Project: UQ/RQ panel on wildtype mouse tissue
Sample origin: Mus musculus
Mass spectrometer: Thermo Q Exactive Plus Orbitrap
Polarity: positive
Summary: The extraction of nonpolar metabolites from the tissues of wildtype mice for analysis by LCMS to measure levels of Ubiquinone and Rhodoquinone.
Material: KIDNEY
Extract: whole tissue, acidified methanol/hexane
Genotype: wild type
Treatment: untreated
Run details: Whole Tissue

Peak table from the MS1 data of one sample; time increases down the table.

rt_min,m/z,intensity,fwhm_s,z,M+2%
0.44,628.391,4.6e4,4,-,-
0.44,687.432,3.4e4,4,-,-
0.44,716.429,2.8e4,4,2,-
0.44,877.538,1.9e4,15,-,-
0.44,863.568,1.9e4,3,-,-
0.45,694.422,4.9e4,4,2,-
0.45,672.408,4.9e4,4,1,-
0.45,892.489,2.3e4,3,-,-
0.45,709.447,2.3e4,1,2,-
0.45,826.491,2.2e4,3,-,-
0.45,606.871,2.5e4,4,-,-
0.45,654.548,1.8e4,8,-,-
0.45,621.388,5.2e4,4,-,-
0.45,650.394,5.2e4,4,-,-
0.45,643.406,4.8e4,4,2,-
0.45,665.419,4.3e4,3,-,-
0.45,876.541,3.0e4,10,1,-
0.45,628.883,2.6e4,4,-,-
0.45,882.485,2.4e4,12,-,-
0.45,695.426,2.4e4,3,-,-
0.45,902.568,2.2e4,7,-,-
0.46,738.442,2.5e4,3,2,-
0.46,880.609,2.7e4,2,-,-
0.46,883.524,2.3e4,6,-,-
0.46,826.508,1.9e4,2,-,-
0.46,680.487,2.4e4,3,-,-
0.46,931.542,2.0e4,4,-,-
0.46,832.242,1.9e4,7,-,-
0.47,885.550,2.4e4,7,-,-
0.47,878.579,2.4e4,3,-,-
0.47,798.538,2.3e4,2,-,-
0.47,864.576,1.8e4,4,1,-
0.47,616.463,1.8e4,4,-,-
0.47,880.601,2.5e4,2,-,-
0.47,782.973,1.9e4,3,-,-
0.47,657.403,1.8e4,3,-,-
0.47,857.579,1.7e4,2,-,-
0.47,907.621,3.4e4,5,-,-
0.47,892.507,2.5e4,4,-,-
0.47,729.562,2.3e4,5,-,-
0.47,886.760,1.9e4,3,-,-
0.47,872.715,1.7e4,2,-,-
0.48,840.539,6.8e4,4,1,-
0.48,620.442,3.8e4,6,-,-
0.48,902.760,3.0e4,3,1,-
0.48,779.574,5.3e4,4,-,-
0.48,772.534,5.1e4,8,1,-
0.48,692.522,5.0e4,6,1,-
0.48,665.413,4.5e4,2,2,-
0.48,720.554,4.4e4,5,-,-
0.48,797.593,4.2e4,4,-,-
0.48,606.367,3.9e4,4,-,-
0.48,954.785,3.6e4,3,1,-
0.48,621.893,3.4e4,4,-,-
0.48,731.583,3.0e4,5,-,-
0.48,678.479,3.0e4,4,-,-
0.48,900.749,2.5e4,3,1,-
0.48,644.497,2.4e4,3,-,-
0.48,842.553,2.1e4,2,-,-
0.48,844.525,2.0e4,2,1,-
0.48,672.523,2.0e4,4,-,-
0.48,610.624,1.9e4,3,1,-
0.48,690.510,1.8e4,4,1,-
0.48,854.572,6.5e4,3,1,-
0.48,730.559,6.2e4,5,-,-
0.48,692.405,6.0e4,1,1,-
0.48,856.589,4.7e4,3,-,-
0.48,814.681,4.4e4,3,-,-
0.48,745.564,4.4e4,4,-,-
0.48,706.533,3.9e4,6,1,-
0.48,634.452,3.3e4,4,-,-
0.48,890.588,3.0e4,13,-,-
0.48,792.252,2.8e4,3,-,-
0.48,930.623,2.3e4,1,-,-
0.48,913.584,2.2e4,2,-,-
0.48,824.480,2.2e4,2,-,-
0.48,687.935,2.1e4,4,-,-
0.48,614.484,2.1e4,2,-,-
0.48,800.545,1.9e4,2,-,-
0.48,600.489,1.8e4,2,-,-
0.48,688.519,1.8e4,5,-,-
0.48,930.592,2.1e4,5,-,-
0.48,886.546,2.1e4,6,-,-
0.48,878.561,2.0e4,4,-,-
0.49,648.378,6.6e4,1,1,-
0.49,736.433,4.8e4,2,1,-
0.49,604.353,4.7e4,1,1,-
0.49,757.558,3.5e4,5,-,-
0.49,846.473,1.9e4,5,1,-
0.49,622.396,1.7e4,4,-,-
0.49,913.565,2.3e4,12,-,-
0.49,892.488,2.2e4,3,-,-
0.49,859.522,3.0e4,7,-,-
0.50,880.575,2.2e4,2,-,-
0.50,866.483,1.9e4,3,-,-
0.50,934.536,2.1e4,21,-,-
0.50,788.524,3.7e4,3,1,-
0.50,789.622,3.5e4,2,-,-
0.50,858.500,2.8e4,5,-,-
0.51,882.480,2.1e4,1,-,-
